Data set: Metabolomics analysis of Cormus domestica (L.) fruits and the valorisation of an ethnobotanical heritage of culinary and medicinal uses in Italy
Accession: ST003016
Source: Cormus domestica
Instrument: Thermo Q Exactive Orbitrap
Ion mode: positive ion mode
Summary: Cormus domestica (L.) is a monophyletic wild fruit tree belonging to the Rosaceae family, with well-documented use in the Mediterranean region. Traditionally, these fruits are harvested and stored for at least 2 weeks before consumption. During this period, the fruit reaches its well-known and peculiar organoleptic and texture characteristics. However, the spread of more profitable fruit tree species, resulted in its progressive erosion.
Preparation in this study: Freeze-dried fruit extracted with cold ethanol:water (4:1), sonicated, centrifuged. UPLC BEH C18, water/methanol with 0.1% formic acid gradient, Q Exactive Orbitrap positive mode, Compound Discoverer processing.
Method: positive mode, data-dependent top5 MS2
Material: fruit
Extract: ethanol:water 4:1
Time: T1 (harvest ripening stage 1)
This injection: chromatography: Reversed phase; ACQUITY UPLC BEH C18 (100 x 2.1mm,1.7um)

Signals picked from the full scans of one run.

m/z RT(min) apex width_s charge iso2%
507.1916 0.48 8.9e6 3 1 -
120.0653 0.48 8.8e6 4 - -
268.1026 0.48 8.1e6 4 - -
211.0597 0.48 7.4e6 3 - -
234.0969 0.48 7.3e6 3 - -
149.0265 0.48 7.1e6 2 - -
325.1129 0.49 3.4e8 4 1 2
204.0865 0.49 9.8e7 3 1 -
289.0916 0.49 5.9e7 4 1 -
271.0810 0.49 3.3e7 4 1 -
70.0650 0.49 2.1e7 3 - -
307.1022 0.49 1.9e7 4 1 -
255.0972 0.49 1.9e7 3 - -
247.0810 0.49 1.8e7 4 1 -
229.0704 0.49 1.7e7 4 1 -
253.0703 0.49 1.6e7 4 1 -
123.0551 0.49 1.5e7 3 - -
223.0597 0.49 1.4e7 4 1 -
298.1494 0.49 1.2e7 3 - -
259.0810 0.49 1.2e7 4 1 -
296.1338 0.49 1.1e7 2 - -
190.1435 0.49 1.0e7 2 - -
191.1023 0.49 1.0e7 3 - -
138.0547 0.49 1.0e7 3 - -
199.0598 0.49 9.5e6 4 - -
328.1058 0.49 9.1e6 3 - -
246.0605 0.49 8.0e6 3 - -
241.0702 0.49 8.0e6 4 - -
144.0653 0.49 7.9e6 5 - -
458.1864 0.49 7.6e6 2 - -
183.0862 0.50 9.0e8 5 1 1
127.0388 0.50 3.6e8 3 1 1
129.0544 0.50 2.8e8 6 1 1
145.0494 0.50 2.8e8 3 1 1
85.0283 0.50 2.5e8 3 1 -
136.0616 0.50 2.3e8 2 1 -
147.0650 0.50 1.7e8 6 1 -
97.0283 0.50 1.3e8 6 1 -
117.0738 0.50 8.3e7 3 1 -
117.0544 0.50 6.7e7 8 1 -
229.1544 0.50 5.7e7 2 1 -
279.0708 0.50 3.2e7 5 1 -
278.1232 0.50 3.1e7 3 1 -
241.1543 0.50 2.7e7 2 - -
83.0490 0.50 2.6e7 5 1 -
342.1392 0.50 2.4e7 5 1 3
170.0809 0.50 1.9e7 2 - -
160.0966 0.50 1.6e7 4 - -
146.0922 0.50 1.5e7 2 - -
289.0704 0.50 1.3e7 3 - -
112.0503 0.50 1.0e7 3 - -
281.0865 0.50 9.2e6 5 - -
206.1021 0.50 9.1e6 4 - -
263.0759 0.50 8.6e6 3 - -
222.0969 0.50 8.6e6 4 - -
102.1276 0.50 7.5e6 4 - -
218.1020 0.50 7.4e6 3 - -
73.0282 0.50 7.4e6 6 - -
247.1285 0.50 7.1e6 3 - -
165.0756 0.51 2.5e8 5 1 1
128.0704 0.51 1.6e8 4 1 -
111.0439 0.51 1.1e8 6 1 -
163.0599 0.51 9.0e7 6 1 3
99.0439 0.51 8.6e7 6 1 -
109.0283 0.51 4.2e7 6 1 -
103.0388 0.51 2.9e7 10 1 -
159.0649 0.51 2.3e7 5 1 -
174.0758 0.51 1.8e7 3 1 -
81.0334 0.51 1.6e7 5 1 -
261.0368 0.51 1.1e7 6 - -
141.0544 0.51 1.0e7 6 - -
347.0945 0.51 9.3e6 4 1 -
139.0387 0.51 8.8e6 9 1 -
91.0388 0.51 8.2e6 6 - -
188.0915 0.51 8.0e6 9 - -
280.1388 0.51 7.8e6 3 - -
82.0650 0.51 7.4e6 6 - -
101.0232 0.51 7.3e6 9 - -
139.0500 0.51 7.2e6 3 - -
101.0596 0.51 6.9e6 5 - -
177.0755 0.51 6.9e6 6 - -
203.0525 0.53 3.2e8 4 1 1
85.0283 0.53 2.5e8 2 1 -
205.0681 0.53 2.3e8 6 1 1
365.1051 0.53 5.9e7 4 1 2
130.0861 0.53 5.2e7 4 1 -
118.0861 0.53 3.9e7 11 - -
98.9840 0.53 3.5e7 6 - -
115.0388 0.53 3.2e7 9 1 -
360.1497 0.53 2.7e7 3 1 -
367.1207 0.53 1.7e7 5 1 -
383.1153 0.53 1.4e7 5 1 -
113.0344 0.53 9.9e6 3 - -
175.0599 0.53 7.5e6 8 - -
113.0595 0.53 7.4e6 6 - -
157.0494 0.53 7.2e6 6 - -
180.0865 0.54 9.9e7 4 1 -
198.0970 0.54 8.0e7 4 1 1
193.0704 0.54 2.1e7 6 1 -
226.1281 0.54 1.5e7 4 1 -
143.0337 0.54 1.2e7 7 1 15
133.0493 0.54 1.1e7 9 1 -
113.0232 0.54 1.0e7 14 - -
179.0548 0.54 9.0e6 10 - -
161.0443 0.54 8.8e6 14 1 -
125.0232 0.54 7.4e6 14 - -
85.0283 0.55 1.7e8 3 1 -
319.0634 0.56 2.1e7 7 1 -
314.1079 0.56 2.0e7 4 1 -
157.0106 0.57 1.6e8 5 1 -
89.0232 0.57 1.9e7 6 1 -
128.0705 0.59 1.1e8 2 - -
217.0679 0.59 1.2e7 7 1 -
215.0522 0.59 1.1e7 6 1 -
124.0392 0.59 1.0e7 7 1 -
210.0970 0.59 8.1e6 6 1 -
229.1546 0.65 1.3e7 5 1 -
222.0607 0.66 1.2e7 6 1 -
227.0161 0.68 1.6e7 5 1 -
215.0162 0.69 1.1e8 12 1 1
85.0283 0.69 6.2e7 15 - -
210.0607 0.69 3.7e7 12 1 -
129.0181 0.69 3.0e7 12 1 -
147.0287 0.69 1.7e7 7 1 -
139.0025 0.69 1.7e7 8 1 -
175.0236 0.69 1.4e7 12 1 -
193.0342 0.69 9.2e6 12 1 -
170.0810 0.69 8.0e6 6 1 -
111.0076 0.69 7.3e6 8 1 -
231.0839 0.82 2.3e7 8 1 -
171.0263 0.93 3.3e7 6 1 -
145.0495 0.94 3.7e7 16 - -
85.0284 0.97 3.1e7 9 - -
132.1018 1.01 2.3e7 7 - -
132.1018 1.05 4.6e7 5 1 -
231.0840 1.10 5.5e7 13 1 1
315.1049 1.13 7.0e6 10 1 -
122.0964 1.22 2.6e7 26 - -
275.1101 1.30 8.1e6 11 1 -
145.0495 1.39 2.7e7 10 - -
122.0963 1.39 2.7e7 3 - -
85.0283 1.42 2.2e7 12 - -
325.0893 1.46 8.2e6 22 1 2
122.0963 1.48 3.8e7 4 - -
122.0963 1.56 7.1e7 6 1 -
231.0839 1.57 1.2e7 7 1 -
85.0284 1.64 1.8e7 9 - -
145.0495 1.81 2.4e7 103 - -
85.0284 1.81 1.9e7 11 - -
166.0862 1.92 2.5e7 11 1 -
120.0807 1.92 8.5e6 11 1 -
85.0284 1.97 1.7e7 13 - -
138.0913 2.03 6.9e6 9 1 -
185.0420 2.47 7.9e7 10 1 1
163.0600 2.47 1.8e7 12 1 1
355.0998 2.57 6.9e6 9 1 -
220.1179 2.67 7.1e6 11 1 -
163.0388 2.80 1.1e8 2 - -
152.1069 2.80 1.1e7 8 1 -
164.0422 2.82 3.0e7 3 - -
353.0867 2.85 1.9e7 11 1 18
375.0685 2.85 1.1e7 6 1 -
370.1130 2.85 9.5e6 10 1 -
372.1288 2.85 7.4e6 6 1 -
163.0388 2.90 3.8e8 7 1 -
377.0844 2.93 6.3e7 12 1 3
195.0652 2.93 4.4e7 10 1 -
181.0494 2.93 2.3e7 10 1 -
731.1793 2.93 1.6e7 10 1 9
135.0439 2.93 1.4e7 10 1 -
400.1600 2.93 1.3e7 5 1 3
355.1024 2.94 4.0e8 10 1 3
153.0521 3.05 7.4e6 6 1 -
116.9858 3.07 8.3e6 9 - -
116.9858 3.11 8.5e6 4 - -
181.0835 3.12 1.6e7 6 1 -
205.0972 3.17 1.0e8 5 1 1
188.0706 3.17 5.3e7 5 1 1
209.0784 3.17 2.2e7 6 1 -
169.0859 3.17 1.7e7 6 1 -
197.0784 3.32 1.5e7 5 1 -
155.1542 3.32 1.1e7 5 1 -
127.1117 3.34 1.3e7 6 1 -
185.1148 3.36 3.4e7 8 1 -
145.1222 3.36 9.6e6 8 1 -
109.1012 3.38 7.2e6 11 1 -
114.0913 3.42 2.2e7 4 1 -
116.9858 3.42 1.1e7 28 - -
163.9765 3.42 9.2e6 176 1 -
147.0440 3.48 2.2e7 2 1 -
147.0440 3.51 3.6e7 3 1 -
339.1077 3.51 2.4e7 5 1 2
361.0894 3.51 1.6e7 5 1 3
163.0388 3.56 7.7e6 5 1 -
209.0785 3.60 3.3e7 4 1 -
232.1543 3.60 8.6e6 4 1 4
204.1230 3.60 8.4e6 4 1 -
169.0859 3.62 1.8e7 4 1 -
305.0656 3.69 7.5e6 5 1 -
169.0495 3.70 3.1e7 5 1 -
353.0843 3.70 9.8e6 4 1 -
130.1590 3.73 4.1e7 15 1 -
116.9858 3.77 1.1e7 3 - -
355.1024 3.78 1.4e7 4 1 -
163.0388 3.78 1.0e7 4 1 -
377.0842 3.78 8.9e6 4 1 -
167.0703 3.82 1.3e7 4 1 -
197.0784 3.88 5.1e7 4 1 -
177.0545 3.89 1.6e7 3 1 -
369.1179 3.89 9.8e6 3 1 -
116.9859 3.90 1.2e7 38 - -
211.0939 3.90 8.6e6 4 1 -
235.0939 3.90 7.2e6 3 1 -
138.0913 3.94 2.1e7 4 1 -
267.1203 3.94 1.5e7 4 1 -
163.0389 3.97 7.2e7 4 1 -
355.1026 3.97 4.6e7 4 1 3
377.0843 3.97 2.1e7 4 1 3
195.0652 3.97 9.6e6 4 1 -
349.0895 4.00 1.8e7 3 1 2
185.0808 4.00 1.0e7 4 1 -
344.1340 4.00 7.1e6 3 1 -
480.1476 4.01 1.1e7 4 1 -
267.1204 4.03 1.4e7 4 1 -
169.0859 4.15 1.5e7 6 1 -
191.0679 4.18 2.0e7 6 1 -
317.1208 4.18 9.6e6 4 1 -
389.1782 4.19 1.3e7 4 1 3
109.0648 4.19 8.2e6 4 - -
267.1204 4.20 1.7e7 4 1 -
193.0836 4.22 3.7e7 3 1 -
111.0804 4.22 1.7e7 3 1 -
153.0909 4.22 9.3e6 3 1 -
171.1015 4.22 7.4e6 3 1 -
211.0940 4.23 1.3e7 4 1 -
291.0865 4.26 2.8e7 4 1 -
227.1253 4.27 1.3e7 4 1 -
193.0836 4.32 2.5e7 3 1 -
289.0708 4.32 2.0e7 4 1 -
111.0804 4.32 9.2e6 4 1 -
153.0546 4.38 1.6e7 4 1 -
295.1153 4.38 1.1e7 3 1 -
331.1023 4.38 7.3e6 4 1 -
441.1733 4.39 2.4e7 3 1 4
169.0495 4.39 1.1e7 4 1 -
257.1383 4.39 9.5e6 3 1 -
267.1205 4.42 2.1e7 3 1 -
269.1359 4.45 8.1e6 4 1 -
425.1419 4.47 1.7e7 3 1 -
271.1154 4.57 2.4e7 3 1 -
283.1154 4.58 1.8e7 5 1 -
269.1359 4.64 9.6e6 3 1 -
209.1147 4.64 7.4e6 20 - -
375.1261 4.64 7.3e6 4 1 -
116.9859 4.65 1.4e7 16 - -
227.1252 4.65 1.2e7 7 1 -
409.1832 4.65 1.1e7 4 1 -
207.1380 4.66 1.7e7 4 1 -
329.1570 4.66 7.0e6 4 1 -
271.1154 4.68 3.4e7 3 1 -
283.1153 4.68 1.2e7 3 1 -
249.1097 4.72 6.9e6 6 1 -
283.1153 4.83 1.4e7 3 1 -
169.0859 4.83 1.3e7 5 1 -
209.0783 4.83 9.5e6 4 1 -
116.9859 4.87 1.6e7 12 - -
251.1254 4.88 2.0e7 4 1 -
221.0783 4.88 8.5e6 3 1 -
207.0990 4.88 7.3e6 4 1 -
251.0889 4.94 7.0e6 3 1 -
237.1574 4.96 4.4e7 3 1 -
215.1755 4.96 3.2e7 3 1 -
116.9859 4.98 1.7e7 15 - -
271.1154 4.99 2.8e7 4 1 -
405.1731 5.00 1.1e7 4 1 -
210.1100 5.00 1.0e7 3 1 -
279.1204 5.02 8.1e6 6 1 -
291.0977 5.03 5.5e7 4 1 1
313.0796 5.03 2.6e7 4 1 -
439.1577 5.10 3.6e7 4 1 -
434.2021 5.10 1.6e7 3 1 -
241.0683 5.11 6.6e7 11 1 -
159.0652 5.11 3.0e7 11 1 -
236.1129 5.11 1.8e7 11 1 -
249.1120 5.14 1.1e7 4 1 -
271.1153 5.17 2.2e7 4 1 -
223.0940 5.17 7.8e6 4 1 -
116.9859 5.19 1.8e7 9 - -
369.1521 5.22 1.5e7 4 1 -
249.1117 5.23 7.7e6 4 1 -
329.1572 5.26 2.4e7 4 1 -
109.1012 5.26 8.9e6 3 1 -
267.1203 5.27 1.1e7 6 1 -
313.1622 5.31 7.8e6 3 1 -
116.9859 5.33 2.0e7 6 - -
475.3259 5.37 9.0e7 3 1 4
453.3437 5.37 3.2e7 3 1 4
237.1097 5.38 1.1e7 5 1 -
116.9859 5.42 2.0e7 13 - -
251.1254 5.46 1.4e7 5 1 -
329.1571 5.46 1.0e7 4 1 -
465.1030 5.51 2.8e7 3 1 5
487.0848 5.51 2.7e7 3 1 4
303.0498 5.51 6.9e6 4 1 -
487.2149 5.52 1.0e7 4 1 -
237.1097 5.53 1.6e7 4 1 -
611.1608 5.56 1.5e7 4 1 8
633.1425 5.56 1.0e7 4 1 -
355.1727 5.59 1.5e7 4 1 -
116.9858 5.63 2.1e7 3 - -
295.1516 5.64 8.3e6 3 1 -
209.1147 5.65 1.2e7 4 1 -
167.1042 5.67 7.3e7 4 1 -
109.1012 5.68 4.6e7 4 1 -
329.1571 5.68 1.7e7 6 1 2
127.1117 5.68 1.1e7 4 1 -
265.1523 5.69 9.3e6 3 1 -
116.9858 5.75 2.2e7 7 - -
350.2414 5.76 2.2e7 4 1 -
328.2594 5.76 1.0e7 4 1 -
295.1516 5.78 1.2e7 7 1 -
239.1253 5.79 2.1e7 3 1 -
195.0991 5.79 2.0e7 4 1 -
349.2648 5.79 1.5e7 3 2 -
241.1045 5.80 1.1e7 4 1 -
116.9858 5.84 2.2e7 10 - -
185.1148 5.87 3.5e7 6 1 -
163.1327 5.87 8.6e6 5 1 -
588.4103 5.91 1.3e8 4 1 6
566.4281 5.91 6.3e7 3 1 7
283.7176 5.91 4.0e7 3 2 -
302.6909 5.91 7.1e6 3 2 -
295.1516 5.92 7.7e6 4 1 -
123.1167 5.95 1.1e7 11 1 -
223.1303 5.97 1.3e7 11 1 -
329.1569 5.97 8.7e6 4 1 -
331.1725 5.98 7.1e6 4 1 -
116.9858 6.02 2.3e7 10 - -
501.1001 6.03 9.2e6 4 1 -
405.8068 6.06 1.7e7 4 2 -
416.7976 6.06 1.1e7 4 2 -
331.1728 6.10 6.6e7 5 1 2
237.1098 6.10 3.8e7 4 1 -
123.0804 6.10 3.4e7 4 1 -
111.1168 6.10 8.7e6 4 1 -
181.1222 6.10 8.4e6 4 1 -
129.1273 6.10 8.2e6 4 1 -
215.1278 6.11 1.7e7 3 1 -
419.1888 6.13 3.0e7 3 1 3
414.2332 6.13 1.1e7 3 1 -
253.1045 6.14 9.5e6 3 1 -
235.1304 6.21 1.2e7 4 1 -
257.1358 6.22 6.8e6 3 1 -
211.0938 6.24 6.8e6 6 1 -
116.9858 6.25 2.5e7 15 - -
463.3252 6.25 7.2e6 4 1 -
355.1727 6.28 1.7e7 3 1 -
153.1273 6.28 8.8e6 4 1 -
473.3397 6.28 7.5e6 2 2 -
462.3486 6.29 1.2e7 3 2 -
396.8014 6.29 7.5e6 4 2 -
340.2596 6.33 9.8e8 4 2 -
701.4944 6.33 2.1e8 5 1 9
679.5123 6.33 1.9e8 4 1 9
351.2508 6.33 1.4e8 4 2 -
359.2326 6.33 3.1e7 4 2 -
362.2412 6.33 2.8e7 5 2 -
367.2188 6.33 1.1e7 4 2 -
371.2158 6.33 1.1e7 4 2 -
295.1516 6.38 7.6e6 4 1 -
116.9858 6.44 2.5e7 9 - -
123.0803 6.48 1.0e7 4 1 -
518.8908 6.48 7.3e6 3 2 -
417.1730 6.49 1.6e7 4 1 -
323.1464 6.57 7.1e6 3 1 -
169.1198 6.59 2.4e8 4 1 -
231.0902 6.59 1.3e7 4 1 -
255.0567 6.59 1.0e7 4 1 62
377.2210 6.59 7.9e6 3 - -
263.1165 6.59 7.8e6 4 - -
111.1168 6.60 8.5e7 3 1 -
129.1273 6.60 5.5e7 3 1 -
396.8016 6.63 1.1e9 4 2 -
407.7927 6.63 1.6e8 4 2 -
814.5778 6.63 1.5e8 5 1 13
792.5957 6.63 1.2e8 3 1 12
415.7745 6.63 3.6e7 4 2 -
418.7831 6.63 3.5e7 6 2 -
153.1272 6.63 1.4e7 4 1 -
441.1729 6.63 1.3e7 4 1 4
423.7606 6.63 1.2e7 4 2 -
427.7580 6.63 1.1e7 4 2 -
436.2173 6.63 9.0e6 4 1 -
428.7565 6.63 7.4e6 4 2 -
373.1468 6.73 9.7e6 3 1 -
207.1354 6.79 9.8e6 4 1 -
116.9858 6.80 2.8e7 13 - -
453.3437 6.86 4.1e8 3 2 -
464.3348 6.86 8.2e7 3 2 -
927.6614 6.86 5.8e7 3 1 17
